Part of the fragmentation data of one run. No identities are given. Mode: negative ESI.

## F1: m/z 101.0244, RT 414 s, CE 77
**>30%** 57.0346
**10-30%** 101.0244
**<10%** 41.0033; 58.0380

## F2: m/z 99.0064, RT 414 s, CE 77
**>30%** 59.0139
**<10%** 44.1673; 54.4755; 54.5504; 55.0191; 55.4331; 58.4819; 65.1529; 78.6346; 99.0091

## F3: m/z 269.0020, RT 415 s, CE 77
**>30%** 97.0271; 245.0020; 269.0021
**<10%** 59.0138; 141.0172; 162.9994; 186.9988; 221.0018; 243.0230; 257.0026

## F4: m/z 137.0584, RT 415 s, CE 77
**>30%** 57.0346
**<10%** 41.0033; 58.0379; 76.9702; 78.9592; 93.0347; 94.9806; 137.0584

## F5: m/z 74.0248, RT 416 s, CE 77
**>30%** 74.0248
**<10%** 73.9516

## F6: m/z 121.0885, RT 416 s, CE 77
**>30%** 121.0885
**<10%** 61.0206; 76.0395

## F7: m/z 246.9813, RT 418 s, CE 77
**>30%** 59.0139; 141.0170
**<10%** 62.0149; 62.9291; 67.9829; 167.0435; 182.9887; 226.0242; 237.1776

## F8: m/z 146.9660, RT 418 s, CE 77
**>30%** 61.9884
**<10%** 45.9935; 146.9660

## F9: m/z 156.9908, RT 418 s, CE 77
**>30%** 59.0138
**10-30%** 112.9227
**<10%** 50.9981; 99.9259

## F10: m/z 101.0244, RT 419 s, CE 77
**>30%** 57.0346
**10-30%** 101.0244
**<10%** 41.0033; 58.0380

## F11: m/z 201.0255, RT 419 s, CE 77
**>30%** 59.0139
**10-30%** 201.0255
**<10%** 60.0385; 61.9884; 78.9590; 99.9260; 129.8756; 131.9955; 157.0353

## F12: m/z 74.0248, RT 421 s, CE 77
**>30%** 74.0248
**<10%** 55.9819

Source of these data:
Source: Mus musculus
MS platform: Thermo orbitrap exploris 240
Preparation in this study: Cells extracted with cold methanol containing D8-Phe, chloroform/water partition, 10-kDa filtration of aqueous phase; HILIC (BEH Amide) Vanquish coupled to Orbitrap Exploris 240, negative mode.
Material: differentiated brown adipocytes
Treatment: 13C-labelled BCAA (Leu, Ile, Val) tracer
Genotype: control (empty vector)
Time: 24 h
Run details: chromatography: HILIC; ACQUITY UPLC BEH Amide (100 × 2.1mm, 1.7um)
Study: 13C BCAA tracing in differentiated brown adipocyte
